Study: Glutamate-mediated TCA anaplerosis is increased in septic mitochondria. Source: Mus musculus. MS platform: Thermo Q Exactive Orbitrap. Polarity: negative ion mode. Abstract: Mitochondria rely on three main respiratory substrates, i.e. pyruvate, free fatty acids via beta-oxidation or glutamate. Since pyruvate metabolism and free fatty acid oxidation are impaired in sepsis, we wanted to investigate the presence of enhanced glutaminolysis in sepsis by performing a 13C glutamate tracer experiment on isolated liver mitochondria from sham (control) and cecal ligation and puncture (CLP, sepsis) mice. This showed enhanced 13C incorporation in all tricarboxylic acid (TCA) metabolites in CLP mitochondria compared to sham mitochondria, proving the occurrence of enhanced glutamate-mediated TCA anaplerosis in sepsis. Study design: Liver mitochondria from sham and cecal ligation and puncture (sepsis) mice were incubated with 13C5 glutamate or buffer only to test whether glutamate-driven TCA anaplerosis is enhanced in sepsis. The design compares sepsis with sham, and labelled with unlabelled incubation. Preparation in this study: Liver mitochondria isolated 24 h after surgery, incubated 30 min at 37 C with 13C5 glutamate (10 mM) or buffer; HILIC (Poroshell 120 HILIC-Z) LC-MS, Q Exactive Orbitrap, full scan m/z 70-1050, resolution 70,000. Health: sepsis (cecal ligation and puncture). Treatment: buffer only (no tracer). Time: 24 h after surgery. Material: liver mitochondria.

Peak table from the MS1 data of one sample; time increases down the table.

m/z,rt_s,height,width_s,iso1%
759.278,822,1.1e6,7,30
289.141,822,6.0e5,9,-
245.151,822,4.9e5,13,-
401.108,822,3.1e5,3,-
145.075,822,2.6e5,4,-
781.260,823,2.1e6,16,30
275.126,823,1.3e6,9,14
94.786,823,9.6e5,12,-
291.157,823,9.2e5,13,15
112.986,823,9.5e5,2,-
491.121,823,1.8e5,6,-
477.105,824,6.0e5,12,-
75.009,824,1.2e6,18,-
321.131,824,8.9e5,18,-
105.038,824,8.4e5,6,-
189.566,824,4.5e5,5,-
159.103,825,1.1e6,9,-
87.009,825,4.8e5,8,-
401.108,825,3.6e5,3,20
804.244,825,3.6e5,21,-
141.017,826,3.8e6,4,-
313.139,826,3.5e5,21,-
114.056,826,3.3e5,160,-
357.129,826,2.4e5,24,-
119.035,826,2.6e5,8,-
275.089,827,5.5e5,11,-
243.063,827,2.3e5,9,-
112.986,827,1.5e6,21,-
499.087,827,3.5e5,36,-
825.223,828,4.2e5,8,34
119.035,829,2.4e5,3,-
338.067,830,2.0e5,7,-
423.101,830,3.9e6,19,17
114.093,830,2.2e5,49,-
89.025,832,1.0e6,477,-
117.056,832,7.0e5,55,5
116.929,832,5.0e5,246,-
143.072,832,2.9e5,244,-
122.025,833,1.3e6,263,-
169.049,833,6.2e5,44,-
162.889,833,2.3e5,25,-
135.013,833,6.3e5,7,-
136.041,834,4.7e5,479,-
119.035,834,3.1e5,6,-
341.110,834,2.6e5,84,-
78.959,834,2.4e5,12,-
214.182,834,2.9e6,30,-
189.065,834,2.3e6,2,-
445.083,834,5.6e5,19,-
210.029,834,2.1e5,9,-
228.198,835,1.1e6,45,-
423.164,836,2.6e5,12,19
119.035,837,3.0e5,6,-
819.206,838,2.5e5,15,32
217.004,839,1.4e6,24,-
757.215,839,2.7e5,16,-
127.040,839,2.6e5,24,-
421.077,839,2.2e5,11,-
378.106,839,2.1e5,11,-
841.187,839,1.8e5,12,38
164.890,840,2.7e5,27,-
439.067,840,1.4e6,11,15
521.069,841,2.9e5,19,21
190.055,843,9.0e5,9,6
399.048,843,6.3e5,8,11
299.007,843,1.8e5,33,-
629.136,843,1.5e6,9,24
94.030,843,1.1e6,250,-
189.009,843,2.4e5,17,-
119.035,844,3.2e5,2,-
651.118,844,2.1e5,9,33
96.960,844,3.4e6,21,-
145.087,844,1.8e6,14,-
159.103,845,1.3e6,29,-
139.007,845,3.4e5,11,-
127.015,845,1.1e6,185,-
432.060,845,5.1e5,10,12
94.981,845,2.9e5,114,-
119.035,845,2.7e5,4,-
108.997,845,1.9e5,145,-
133.015,846,3.1e6,4,-
214.182,846,2.8e6,15,-
227.091,846,2.2e5,26,-
433.057,847,9.8e5,14,15
96.960,848,3.5e6,4,-
99.007,850,3.8e5,181,-
143.022,850,1.9e5,186,-
115.004,850,4.8e5,10,-
119.035,850,2.8e5,4,-
263.013,850,2.6e5,26,-
237.000,851,1.8e5,9,-
305.024,851,5.1e5,84,10
134.018,852,3.0e5,11,-
113.022,853,9.4e5,186,-
246.982,853,3.1e5,64,-
223.021,854,1.6e6,192,-
181.010,854,5.6e5,127,-
131.035,854,5.3e5,34,-
119.035,854,2.8e5,4,-
156.013,854,5.3e5,382,-
156.991,854,2.0e5,203,-
127.002,855,8.9e5,198,-
185.044,855,8.4e5,185,-
129.020,855,6.4e5,11,5
147.030,857,6.3e5,13,-
279.100,857,8.7e5,11,-
96.960,858,4.1e6,4,-
316.189,860,1.9e5,11,17
161.082,862,3.4e5,25,-
214.182,862,2.6e6,8,-
119.035,863,2.9e5,8,-
139.007,866,3.6e5,15,-
188.057,868,2.6e6,2,-
669.034,868,1.9e5,18,-
598.023,868,3.4e5,11,37
706.979,868,2.9e5,20,-
587.534,868,2.7e5,9,-
604.072,868,2.5e5,9,20
587.032,869,3.1e6,14,16
224.024,869,1.9e5,12,-
684.998,869,4.1e5,18,20
609.014,869,2.6e5,15,-
293.115,870,2.9e5,9,21
119.035,872,2.8e5,4,-
214.182,872,2.5e6,7,-
210.039,873,2.4e6,4,-
346.057,873,7.1e5,10,14
351.058,873,3.8e5,8,12
607.545,873,3.6e5,14,39
146.046,873,1.9e5,9,-
128.036,874,2.4e6,6,6
144.067,874,1.5e6,9,6
293.152,874,1.4e6,11,16
170.046,874,5.8e5,9,9
292.043,874,5.7e5,8,11
102.056,874,4.5e5,11,-
270.061,875,3.5e5,8,12
211.043,875,2.0e5,8,-
628.058,875,1.2e6,9,18
726.024,875,3.2e5,10,-
302.152,875,1.9e5,13,20
748.005,876,2.0e5,11,22
119.035,876,3.1e5,4,-
145.051,879,6.7e5,17,7
167.033,879,3.4e5,15,-
535.039,881,6.4e5,8,14
166.997,881,4.2e5,4,-
214.182,882,2.7e6,31,-
119.035,882,2.5e5,6,-
145.015,884,2.4e6,5,-
119.035,886,2.8e5,5,-
145.015,887,3.5e6,3,-
103.040,887,4.6e6,2,-
293.115,888,1.5e6,10,15
166.997,888,9.8e5,9,-
249.000,888,3.3e5,12,-
101.025,889,2.1e6,27,4
145.015,890,3.8e6,7,6
143.035,890,2.2e5,5,-
143.035,892,3.4e5,2,-
186.114,894,4.0e5,35,9
119.035,894,2.7e5,12,-
105.038,898,8.3e5,240,-
99.009,898,3.5e5,239,-
261.129,901,8.5e5,17,-
588.077,902,8.0e5,9,18
170.992,904,1.8e5,30,-
119.035,905,2.8e5,10,-
115.004,905,2.5e5,11,-
282.949,906,3.7e5,67,-
146.025,906,6.5e5,523,-
135.030,908,2.2e5,11,-
470.145,909,3.4e5,8,20
88.988,910,8.1e5,22,-
118.942,910,5.3e5,41,-
194.928,910,4.3e5,13,-
260.874,910,3.2e5,39,-
238.892,910,3.1e5,34,-
216.910,911,1.0e6,29,-
178.964,911,5.3e5,44,-
336.860,912,2.8e5,26,-
358.842,912,1.8e5,32,-
200.946,913,1.3e6,57,-
115.040,913,8.1e5,57,-
205.036,913,3.2e5,21,-
148.953,915,2.1e6,6,-
442.019,915,2.5e5,26,-
131.072,916,1.1e6,21,-
275.018,916,2.2e5,8,-
382.102,916,3.6e5,8,19
296.185,916,1.9e5,128,-
148.953,918,3.4e6,5,1
214.182,918,3.0e6,15,-
263.141,918,2.7e6,14,16
424.979,918,2.9e5,17,13
213.075,918,1.9e5,14,-
184.986,920,3.6e5,15,-
119.035,920,2.7e5,11,-
148.953,921,2.3e6,6,-
332.126,921,3.0e5,9,17
